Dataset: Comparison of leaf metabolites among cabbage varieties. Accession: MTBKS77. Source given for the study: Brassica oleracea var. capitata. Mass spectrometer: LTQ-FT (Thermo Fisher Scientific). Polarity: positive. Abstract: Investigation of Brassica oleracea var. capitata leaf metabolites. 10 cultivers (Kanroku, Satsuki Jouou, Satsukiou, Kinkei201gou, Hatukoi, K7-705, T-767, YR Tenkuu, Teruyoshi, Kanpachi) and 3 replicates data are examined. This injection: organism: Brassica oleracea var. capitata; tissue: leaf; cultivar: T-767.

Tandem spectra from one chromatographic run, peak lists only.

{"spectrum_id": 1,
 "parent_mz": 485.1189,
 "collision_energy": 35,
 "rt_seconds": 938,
 "peak_mz": [179.176, 199.195, 256.195, 281.092, 308.191, 322.199, 339.063, 356.023, 410.104, 467.160],
 "relInt": [82, 22, 22, 101, 87, 52, 56, 1000, 324, 217]}

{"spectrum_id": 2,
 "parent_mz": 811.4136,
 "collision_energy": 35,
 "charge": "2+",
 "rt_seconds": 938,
 "peak_mz": [666.367, 680.241, 680.996, 723.083, 736.824, 737.583, 788.525, 793.639, 1165.591, 1222.590],
 "relInt": [152, 465, 155, 141, 1000, 260, 246, 96, 149, 91]}

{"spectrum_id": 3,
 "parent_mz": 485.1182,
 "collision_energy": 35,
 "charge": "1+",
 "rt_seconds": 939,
 "peak_mz": [179.089, 256.095, 274.071, 281.031, 308.140, 322.294, 339.148, 356.022, 410.065, 467.115],
 "relInt": [74, 34, 31, 95, 100, 37, 31, 1000, 292, 216]}

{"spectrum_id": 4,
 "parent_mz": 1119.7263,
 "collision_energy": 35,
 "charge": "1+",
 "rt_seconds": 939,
 "peak_mz": [494.304, 987.522, 1061.382, 1101.164],
 "relInt": [441, 523, 189, 1000]}

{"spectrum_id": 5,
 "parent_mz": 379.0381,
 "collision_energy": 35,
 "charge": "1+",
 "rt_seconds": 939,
 "peak_mz": [309.979, 311.004],
 "relInt": [296, 1000]}

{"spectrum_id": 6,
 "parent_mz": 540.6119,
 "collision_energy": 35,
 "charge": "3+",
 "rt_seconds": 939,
 "peak_mz": [363.219, 378.969, 410.897, 490.013, 501.838, 509.784, 529.159, 653.205, 680.069, 736.417],
 "relInt": [593, 1000, 355, 414, 520, 345, 478, 371, 337, 736]}

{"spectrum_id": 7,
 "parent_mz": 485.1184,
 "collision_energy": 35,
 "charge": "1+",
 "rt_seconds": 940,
 "peak_mz": [179.187, 274.088, 281.073, 308.138, 322.013, 338.940, 356.039, 410.129, 467.109],
 "relInt": [65, 23, 82, 94, 51, 44, 1000, 308, 241]}

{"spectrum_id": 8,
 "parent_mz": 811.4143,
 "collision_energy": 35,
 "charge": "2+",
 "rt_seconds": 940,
 "peak_mz": [666.328, 680.177, 680.913, 722.727, 736.774, 737.466, 788.300, 793.589, 1164.414, 1165.502],
 "relInt": [125, 463, 143, 126, 1000, 183, 172, 81, 103, 157]}

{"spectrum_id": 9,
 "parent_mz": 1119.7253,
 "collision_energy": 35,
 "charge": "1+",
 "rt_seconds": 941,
 "peak_mz": [721.510, 854.203, 855.832, 987.328, 1092.650],
 "relInt": [752, 576, 213, 159, 1000]}

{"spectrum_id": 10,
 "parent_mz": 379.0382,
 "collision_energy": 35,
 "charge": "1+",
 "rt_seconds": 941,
 "peak_mz": [310.004, 310.994],
 "relInt": [377, 1000]}

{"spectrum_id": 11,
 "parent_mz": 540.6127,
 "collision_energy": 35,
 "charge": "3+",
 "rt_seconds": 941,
 "peak_mz": [253.237, 361.990, 364.072, 379.274, 418.113, 481.489, 509.602, 518.063, 522.998, 736.595],
 "relInt": [93, 283, 141, 393, 80, 77, 116, 72, 173, 1000]}

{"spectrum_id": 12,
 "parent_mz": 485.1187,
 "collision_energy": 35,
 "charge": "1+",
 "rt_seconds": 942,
 "peak_mz": [162.153, 179.183, 256.164, 281.072, 308.124, 322.191, 339.076, 356.035, 410.126, 467.088],
 "relInt": [21, 81, 26, 86, 118, 23, 51, 1000, 336, 245]}

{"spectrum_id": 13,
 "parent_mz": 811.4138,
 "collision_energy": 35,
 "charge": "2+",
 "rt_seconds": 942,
 "peak_mz": [665.888, 666.566, 679.794, 680.547, 723.035, 736.600, 737.481, 788.097, 1164.580, 1165.592],
 "relInt": [77, 86, 213, 366, 93, 1000, 194, 152, 140, 110]}

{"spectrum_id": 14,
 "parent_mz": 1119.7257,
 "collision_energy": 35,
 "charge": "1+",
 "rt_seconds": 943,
 "peak_mz": [745.422, 914.733, 961.813, 996.555, 1023.198],
 "relInt": [1000, 338, 938, 821, 869]}

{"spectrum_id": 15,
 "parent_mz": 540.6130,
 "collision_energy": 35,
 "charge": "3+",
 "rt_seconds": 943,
 "peak_mz": [235.079, 351.228, 362.119, 363.231, 364.067, 379.106, 457.375, 518.719, 522.432, 523.316],
 "relInt": [197, 194, 1000, 455, 329, 638, 192, 258, 258, 292]}

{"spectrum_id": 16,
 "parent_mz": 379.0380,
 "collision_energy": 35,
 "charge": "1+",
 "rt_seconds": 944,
 "peak_mz": [309.916, 310.925],
 "relInt": [293, 1000]}

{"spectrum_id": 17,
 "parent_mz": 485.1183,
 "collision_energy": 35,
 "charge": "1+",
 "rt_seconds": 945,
 "peak_mz": [179.152, 199.069, 236.021, 281.057, 308.157, 322.077, 339.145, 356.126, 410.101, 467.074],
 "relInt": [90, 21, 20, 95, 100, 55, 67, 1000, 339, 208]}

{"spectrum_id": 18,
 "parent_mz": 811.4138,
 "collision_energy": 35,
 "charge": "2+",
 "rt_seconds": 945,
 "peak_mz": [666.138, 680.100, 681.008, 722.624, 727.845, 736.359, 736.999, 788.206, 1164.561, 1165.580],
 "relInt": [192, 668, 135, 182, 91, 699, 1000, 297, 202, 179]}

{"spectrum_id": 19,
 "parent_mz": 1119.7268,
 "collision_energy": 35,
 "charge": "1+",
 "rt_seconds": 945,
 "peak_mz": [877.573, 1061.487],
 "relInt": [560, 1000]}

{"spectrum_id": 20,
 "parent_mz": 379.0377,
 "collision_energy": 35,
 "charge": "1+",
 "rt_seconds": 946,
 "peak_mz": [309.974, 311.011],
 "relInt": [302, 1000]}

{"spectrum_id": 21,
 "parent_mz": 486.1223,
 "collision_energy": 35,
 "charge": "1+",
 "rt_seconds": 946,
 "peak_mz": [179.120, 281.072, 282.124, 308.140, 309.123, 356.013, 357.033, 410.083, 411.168, 468.030],
 "relInt": [73, 52, 58, 48, 77, 457, 1000, 70, 322, 241]}

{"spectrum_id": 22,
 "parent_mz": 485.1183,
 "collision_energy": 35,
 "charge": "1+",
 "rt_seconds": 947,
 "peak_mz": [179.130, 272.171, 274.232, 281.082, 308.204, 322.154, 339.127, 356.097, 410.168, 467.126],
 "relInt": [59, 21, 29, 80, 86, 47, 44, 1000, 331, 219]}

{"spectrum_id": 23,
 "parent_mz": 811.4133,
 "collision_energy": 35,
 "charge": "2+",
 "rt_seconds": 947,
 "peak_mz": [666.147, 680.065, 680.946, 722.682, 736.311, 737.027, 788.141, 793.132, 1164.543, 1165.553],
 "relInt": [175, 761, 184, 219, 899, 1000, 282, 119, 271, 179]}

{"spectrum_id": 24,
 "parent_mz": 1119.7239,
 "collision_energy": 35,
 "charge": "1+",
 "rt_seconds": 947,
 "peak_mz": [1056.488],
 "relInt": [1000]}

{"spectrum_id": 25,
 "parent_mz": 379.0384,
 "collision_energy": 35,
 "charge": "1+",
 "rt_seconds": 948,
 "peak_mz": [309.994, 310.982],
 "relInt": [304, 1000]}

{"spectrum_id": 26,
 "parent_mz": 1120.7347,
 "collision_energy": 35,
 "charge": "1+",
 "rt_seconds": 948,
 "peak_mz": [555.201, 747.305, 777.675, 878.246, 889.926, 964.738, 989.941, 1007.913, 1010.494, 1053.855],
 "relInt": [99, 99, 84, 224, 335, 84, 1000, 86, 127, 116]}

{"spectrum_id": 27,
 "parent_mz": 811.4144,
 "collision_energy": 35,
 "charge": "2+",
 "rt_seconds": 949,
 "peak_mz": [666.154, 680.188, 680.955, 722.702, 736.697, 737.444, 788.540, 1164.567, 1165.569, 1222.544],
 "relInt": [113, 484, 119, 109, 1000, 332, 184, 107, 181, 91]}

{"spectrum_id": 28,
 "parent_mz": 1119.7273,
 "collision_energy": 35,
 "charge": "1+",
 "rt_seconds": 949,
 "peak_mz": [896.681, 963.613],
 "relInt": [340, 1000]}

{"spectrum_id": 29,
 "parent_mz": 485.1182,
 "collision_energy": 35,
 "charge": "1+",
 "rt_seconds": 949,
 "peak_mz": [162.009, 179.132, 256.223, 281.144, 308.055, 322.179, 339.166, 356.062, 410.150, 467.194],
 "relInt": [26, 51, 20, 84, 51, 20, 50, 1000, 317, 229]}

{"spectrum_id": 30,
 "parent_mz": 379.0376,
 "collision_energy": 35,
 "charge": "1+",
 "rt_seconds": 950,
 "peak_mz": [309.985, 310.986],
 "relInt": [322, 1000]}

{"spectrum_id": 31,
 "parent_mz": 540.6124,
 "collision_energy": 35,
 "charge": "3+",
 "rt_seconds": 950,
 "peak_mz": [235.205, 253.149, 379.183, 465.171, 514.255, 523.282, 524.090, 727.998, 736.605, 912.295],
 "relInt": [681, 441, 1000, 108, 91, 415, 89, 119, 161, 67]}

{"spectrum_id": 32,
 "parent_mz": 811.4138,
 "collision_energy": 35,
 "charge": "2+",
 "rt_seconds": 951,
 "peak_mz": [666.116, 679.784, 680.496, 723.049, 736.651, 737.474, 788.390, 1065.452, 1164.554, 1165.617],
 "relInt": [133, 163, 378, 95, 1000, 262, 143, 60, 142, 151]}

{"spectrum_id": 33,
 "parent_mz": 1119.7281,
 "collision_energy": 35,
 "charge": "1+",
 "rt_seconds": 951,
 "peak_mz": [520.491, 962.153],
 "relInt": [274, 1000]}

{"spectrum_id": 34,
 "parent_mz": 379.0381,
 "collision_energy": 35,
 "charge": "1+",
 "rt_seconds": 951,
 "peak_mz": [310.055, 310.994],
 "relInt": [381, 1000]}

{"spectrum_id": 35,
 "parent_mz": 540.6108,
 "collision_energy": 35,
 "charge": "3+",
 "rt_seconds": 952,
 "peak_mz": [156.010, 235.075, 253.129, 368.207, 379.152, 488.967, 491.406, 523.123, 619.128, 736.363],
 "relInt": [216, 1000, 933, 253, 885, 219, 289, 247, 218, 535]}

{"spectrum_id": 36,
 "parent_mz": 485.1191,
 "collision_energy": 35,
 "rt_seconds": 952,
 "peak_mz": [162.103, 179.180, 274.087, 281.149, 308.138, 322.262, 339.008, 356.111, 410.151, 467.160],
 "relInt": [29, 88, 27, 96, 109, 58, 33, 1000, 350, 269]}

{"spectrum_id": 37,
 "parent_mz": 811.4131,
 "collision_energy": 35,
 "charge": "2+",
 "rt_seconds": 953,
 "peak_mz": [666.143, 680.117, 680.999, 723.125, 736.608, 737.558, 788.096, 793.271, 1164.543, 1165.524],
 "relInt": [116, 471, 94, 99, 1000, 221, 176, 88, 143, 115]}

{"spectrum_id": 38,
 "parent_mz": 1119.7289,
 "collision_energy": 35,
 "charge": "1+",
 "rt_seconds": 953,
 "peak_mz": [346.942, 541.617, 665.335, 789.200, 910.620, 1075.403, 1101.946],
 "relInt": [228, 209, 616, 787, 459, 267, 1000]}

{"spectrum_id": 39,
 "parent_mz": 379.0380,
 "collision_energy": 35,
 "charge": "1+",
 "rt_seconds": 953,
 "peak_mz": [309.973, 310.978],
 "relInt": [317, 1000]}

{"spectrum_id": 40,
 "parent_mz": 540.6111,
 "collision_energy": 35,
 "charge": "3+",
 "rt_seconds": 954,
 "peak_mz": [235.282, 253.067, 379.096, 491.340, 497.514, 509.546, 510.171, 523.363, 736.435, 737.084],
 "relInt": [194, 218, 771, 250, 166, 125, 128, 173, 1000, 243]}

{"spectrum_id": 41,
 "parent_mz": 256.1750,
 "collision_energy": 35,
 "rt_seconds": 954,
 "peak_mz": [215.094, 225.787, 239.036],
 "relInt": [68, 33, 1000]}

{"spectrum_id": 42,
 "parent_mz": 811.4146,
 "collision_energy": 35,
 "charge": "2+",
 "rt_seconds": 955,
 "peak_mz": [666.523, 679.895, 680.500, 723.047, 736.727, 737.467, 788.316, 793.531, 1164.475, 1165.555],
 "relInt": [136, 156, 417, 107, 1000, 283, 158, 139, 104, 174]}

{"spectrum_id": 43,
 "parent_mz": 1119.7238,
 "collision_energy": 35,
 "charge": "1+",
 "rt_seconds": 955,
 "peak_mz": [669.341, 887.677, 956.083, 1023.129, 1102.570],
 "relInt": [564, 1000, 314, 489, 758]}

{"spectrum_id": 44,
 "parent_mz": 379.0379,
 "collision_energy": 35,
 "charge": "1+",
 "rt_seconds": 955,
 "peak_mz": [309.998, 310.963],
 "relInt": [306, 1000]}

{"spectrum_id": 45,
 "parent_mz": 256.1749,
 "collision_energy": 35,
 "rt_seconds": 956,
 "peak_mz": [239.084],
 "relInt": [1000]}

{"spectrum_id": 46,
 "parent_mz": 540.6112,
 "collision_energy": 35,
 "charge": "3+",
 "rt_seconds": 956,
 "peak_mz": [379.494, 491.488, 506.312, 509.594, 523.917, 524.826, 626.548, 736.265, 736.955, 863.435],
 "relInt": [150, 186, 105, 166, 165, 124, 124, 433, 1000, 124]}

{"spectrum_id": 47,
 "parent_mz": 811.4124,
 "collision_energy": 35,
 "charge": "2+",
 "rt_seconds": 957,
 "peak_mz": [666.205, 679.846, 680.466, 723.071, 736.685, 737.461, 788.534, 1066.547, 1164.574, 1165.516],
 "relInt": [149, 177, 486, 202, 1000, 436, 282, 83, 141, 220]}

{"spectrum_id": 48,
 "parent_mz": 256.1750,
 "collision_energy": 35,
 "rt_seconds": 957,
 "peak_mz": [239.174],
 "relInt": [1000]}

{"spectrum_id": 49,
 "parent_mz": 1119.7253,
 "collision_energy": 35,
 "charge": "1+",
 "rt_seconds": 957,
 "peak_mz": [509.155, 1029.107],
 "relInt": [725, 1000]}

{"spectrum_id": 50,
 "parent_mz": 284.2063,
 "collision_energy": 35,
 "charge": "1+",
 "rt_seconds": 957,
 "peak_mz": [239.146],
 "relInt": [1000]}

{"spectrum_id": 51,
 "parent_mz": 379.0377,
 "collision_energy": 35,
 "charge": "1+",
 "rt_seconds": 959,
 "peak_mz": [310.069, 310.960],
 "relInt": [448, 1000]}

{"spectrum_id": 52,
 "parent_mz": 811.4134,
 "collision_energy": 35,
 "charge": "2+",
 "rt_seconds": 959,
 "peak_mz": [666.306, 680.176, 680.945, 722.789, 736.724, 737.372, 788.248, 1066.447, 1164.586, 1165.612],
 "relInt": [93, 487, 107, 101, 1000, 222, 173, 78, 138, 156]}

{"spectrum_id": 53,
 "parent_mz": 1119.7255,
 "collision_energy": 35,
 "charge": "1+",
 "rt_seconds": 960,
 "peak_mz": [496.256, 753.468, 925.219, 987.477],
 "relInt": [1000, 600, 330, 317]}

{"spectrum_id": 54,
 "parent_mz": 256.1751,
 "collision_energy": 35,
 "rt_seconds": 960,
 "peak_mz": [102.112, 239.094],
 "relInt": [21, 1000]}

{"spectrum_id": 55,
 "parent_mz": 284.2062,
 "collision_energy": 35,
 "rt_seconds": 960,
 "peak_mz": [239.116],
 "relInt": [1000]}

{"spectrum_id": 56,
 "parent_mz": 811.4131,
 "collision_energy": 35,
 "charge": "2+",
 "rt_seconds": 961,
 "peak_mz": [666.372, 679.784, 680.444, 722.739, 736.672, 737.413, 788.242, 793.632, 1164.579, 1165.579],
 "relInt": [223, 176, 555, 112, 1000, 336, 199, 84, 106, 161]}

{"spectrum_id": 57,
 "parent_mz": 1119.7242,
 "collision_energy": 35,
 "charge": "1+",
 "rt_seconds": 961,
 "peak_mz": [749.157, 753.307, 839.635, 844.171, 905.355, 1044.304],
 "relInt": [549, 284, 759, 414, 476, 1000]}

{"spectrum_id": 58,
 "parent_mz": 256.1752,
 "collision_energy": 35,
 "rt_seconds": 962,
 "peak_mz": [83.117, 88.091, 100.084, 102.094, 172.182, 210.121, 215.193, 228.231, 233.033, 239.092],
 "relInt": [56, 428, 64, 325, 118, 40, 163, 133, 88, 1000]}

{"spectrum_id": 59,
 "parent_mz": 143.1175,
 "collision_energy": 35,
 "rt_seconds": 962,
 "peak_mz": [97.027, 99.110, 102.081, 111.138, 120.023, 125.078, 126.164],
 "relInt": [96, 38, 1000, 40, 92, 863, 149]}

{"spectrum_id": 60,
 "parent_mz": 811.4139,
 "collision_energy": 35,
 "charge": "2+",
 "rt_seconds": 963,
 "peak_mz": [666.283, 680.164, 680.862, 723.077, 736.794, 737.423, 788.391, 1164.442, 1165.538, 1222.694],
 "relInt": [146, 438, 164, 120, 1000, 317, 240, 95, 221, 98]}
